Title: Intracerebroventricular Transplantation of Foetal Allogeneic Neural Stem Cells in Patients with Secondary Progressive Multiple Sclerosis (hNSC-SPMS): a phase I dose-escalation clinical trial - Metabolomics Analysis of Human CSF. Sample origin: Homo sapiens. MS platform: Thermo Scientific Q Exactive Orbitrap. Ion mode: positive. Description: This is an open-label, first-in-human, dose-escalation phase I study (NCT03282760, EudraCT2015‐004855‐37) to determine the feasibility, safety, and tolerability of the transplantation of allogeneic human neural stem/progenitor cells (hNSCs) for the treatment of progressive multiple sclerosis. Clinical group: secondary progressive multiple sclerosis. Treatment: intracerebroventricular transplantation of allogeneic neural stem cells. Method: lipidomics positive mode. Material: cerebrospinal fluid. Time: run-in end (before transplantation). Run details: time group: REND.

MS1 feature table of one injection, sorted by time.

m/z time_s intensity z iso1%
724.408 129 7.1e4 - -
297.278 129 4.8e4 - -
228.159 129 4.1e4 - -
209.201 129 3.7e4 - -
371.302 130 2.2e5 - -
370.907 130 2.1e5 - -
372.304 130 9.5e4 - -
339.039 130 7.9e4 - -
619.141 130 7.6e4 - -
491.035 130 5.9e4 - -
148.065 130 5.5e4 - -
777.234 130 5.2e4 - -
154.097 130 4.8e4 - -
158.972 130 3.4e4 - -
579.103 132 2.4e5 1 35
583.154 132 2.3e5 1 44
536.166 132 1.9e5 - -
613.146 132 1.6e5 - -
475.002 132 1.5e5 - -
563.075 132 1.1e5 - -
553.811 132 8.5e4 - -
507.065 132 8.2e4 - -
610.239 132 7.7e4 - -
372.318 132 7.3e4 - -
371.900 132 7.2e4 - -
563.165 132 7.1e4 - -
325.022 132 5.7e4 - -
210.084 132 5.4e4 - -
611.239 132 5.0e4 - -
259.190 132 4.1e4 - -
372.843 132 3.8e4 - -
332.119 132 3.8e4 - -
273.167 132 3.6e4 - -
331.284 133 1.5e5 - -
314.277 133 4.3e4 - -
304.261 133 4.3e4 - -
345.068 133 4.2e4 - -
707.168 134 2.4e5 - -
708.169 134 2.0e5 - -
667.176 134 1.6e5 - -
312.326 135 4.5e4 - -
545.080 136 1.2e5 1 50
374.080 136 8.8e4 - -
163.060 136 6.1e4 - -
644.188 136 6.1e4 - -
438.379 136 3.2e4 - -
525.095 138 2.2e5 1 32
535.200 138 2.2e5 1 44
360.324 138 1.5e5 - -
181.071 138 1.2e5 - -
522.204 138 1.1e5 - -
515.102 138 9.8e4 - -
239.076 138 9.6e4 - -
498.167 138 8.9e4 - -
688.161 138 8.5e4 - -
709.146 138 8.4e4 1 63
689.164 138 6.3e4 - -
489.055 138 5.2e4 - -
250.178 138 4.5e4 - -
597.115 138 4.1e4 - -
379.282 139 5.8e4 - -
521.118 139 5.6e4 - -
561.098 140 2.4e5 1 41
605.178 140 2.3e5 1 47
401.076 140 2.2e5 1 22
326.965 140 1.9e5 - -
419.316 140 1.3e5 - -
523.069 140 1.3e5 - -
947.235 140 1.3e5 1 85
567.118 140 1.2e5 - -
382.044 140 1.2e5 1 34
433.048 140 1.0e5 - -
583.082 140 9.3e4 - -
589.099 140 9.0e4 - -
491.125 140 8.3e4 - -
419.086 140 8.1e4 - -
433.084 140 7.7e4 - -
361.007 140 7.2e4 - -
324.986 140 6.5e4 - -
343.014 140 6.2e4 - -
342.998 140 5.4e4 - -
416.215 140 2.5e4 - -
344.976 142 1.5e5 - -
627.161 142 1.1e5 - -
475.186 142 1.0e5 - -
415.341 142 9.1e4 - -
695.095 142 7.4e4 1 62
363.253 142 3.9e4 - -
526.432 142 2.6e4 - -
577.126 143 2.0e5 1 47
655.132 143 1.4e5 - -
285.242 144 3.3e4 - -
302.058 145 2.9e4 - -
180.978 145 2.7e4 - -
185.129 145 2.4e4 - -
169.134 145 2.3e4 - -
381.298 148 9.7e4 - -
619.098 149 3.2e4 - -
337.075 149 3.0e4 - -
505.400 149 2.9e4 - -
389.015 149 2.8e4 - -
279.232 149 2.1e4 - -
447.347 150 1.2e5 1 34
573.147 150 1.2e5 1 50
551.165 150 7.5e4 - -
716.229 150 6.2e4 - -
596.224 150 5.7e4 1 45
505.106 150 5.2e4 - -
344.985 150 3.1e4 - -
469.329 150 2.9e4 - -
241.216 150 2.0e4 - -
583.155 152 2.0e5 1 44
613.145 152 1.2e5 - -
563.075 152 1.2e5 1 52
475.003 152 1.1e5 1 42
672.197 152 8.5e4 - -
656.195 152 7.2e4 1 59
507.067 152 6.1e4 - -
673.196 152 6.1e4 - -
581.103 152 4.7e4 - -
651.102 152 4.5e4 - -
526.095 152 4.3e4 - -
404.993 152 2.4e4 - -
168.055 152 1.7e4 - -
707.168 153 2.3e5 1 63
429.240 153 1.6e5 1 29
667.176 153 1.5e5 1 59
723.143 153 9.8e4 1 53
655.194 153 8.9e4 - -
803.543 153 7.7e4 - -
436.342 153 6.8e4 1 25
685.186 153 6.7e4 1 70
261.148 153 6.5e4 - -
251.128 153 6.1e4 - -
495.270 153 4.5e4 - -
492.405 153 4.5e4 - -
491.035 153 4.4e4 - -
190.050 153 3.6e4 - -
464.373 153 3.5e4 - -
273.167 153 2.5e4 - -
331.284 153 1.6e4 - -
349.001 153 1.6e4 - -
692.138 154 1.9e5 1 41
259.190 154 6.4e4 - -
247.167 154 2.4e4 - -
301.237 154 2.1e4 - -
230.175 156 1.7e4 - -
521.184 157 3.0e4 - -
688.160 158 6.6e4 - -
154.120 158 2.0e4 - -
168.113 158 1.5e4 - -
321.315 160 9.3e4 - -
632.192 160 6.0e4 - -
312.326 160 4.8e4 - -
672.218 160 1.7e4 - -
299.258 160 1.4e4 - -
360.324 161 2.2e5 1 22
683.237 161 1.5e5 1 62
368.425 161 3.6e4 - -
780.191 161 2.9e4 - -
396.395 161 2.7e4 - -
406.138 161 1.6e4 - -
200.165 161 1.4e4 - -
781.189 162 3.4e4 1 75
420.319 162 3.1e4 - -
441.297 162 2.8e4 - -
477.369 162 2.2e4 - -
140.105 162 1.5e4 - -
452.395 163 1.5e4 - -
430.259 163 1.3e4 - -
186.149 163 1.2e4 - -
277.176 165 1.9e4 - -
598.200 165 1.7e4 - -
392.091 165 1.4e4 - -
762.180 166 1.3e5 1 67
366.373 166 1.1e5 1 21
433.332 166 3.4e4 - -
633.193 166 1.8e4 - -
473.265 167 4.8e4 - -
671.245 167 2.1e4 - -
672.244 167 1.5e4 - -
424.364 167 1.4e4 - -
891.278 169 6.7e4 1 76
716.229 169 5.5e4 1 68
850.251 169 4.6e4 - -
851.252 169 4.1e4 1 77
447.347 171 1.5e5 1 38
505.401 171 4.6e4 1 25
204.117 171 3.8e4 - -
340.358 171 3.3e4 - -
519.344 171 2.2e4 - -
474.268 171 2.1e4 - -
597.225 171 1.4e4 - -
490.148 171 1.1e4 - -
469.329 173 2.9e4 - -
425.363 174 2.2e4 - -
721.507 175 2.3e5 1 49
750.559 175 7.2e4 - -
142.035 175 7.1e4 - -
186.086 175 2.2e4 - -
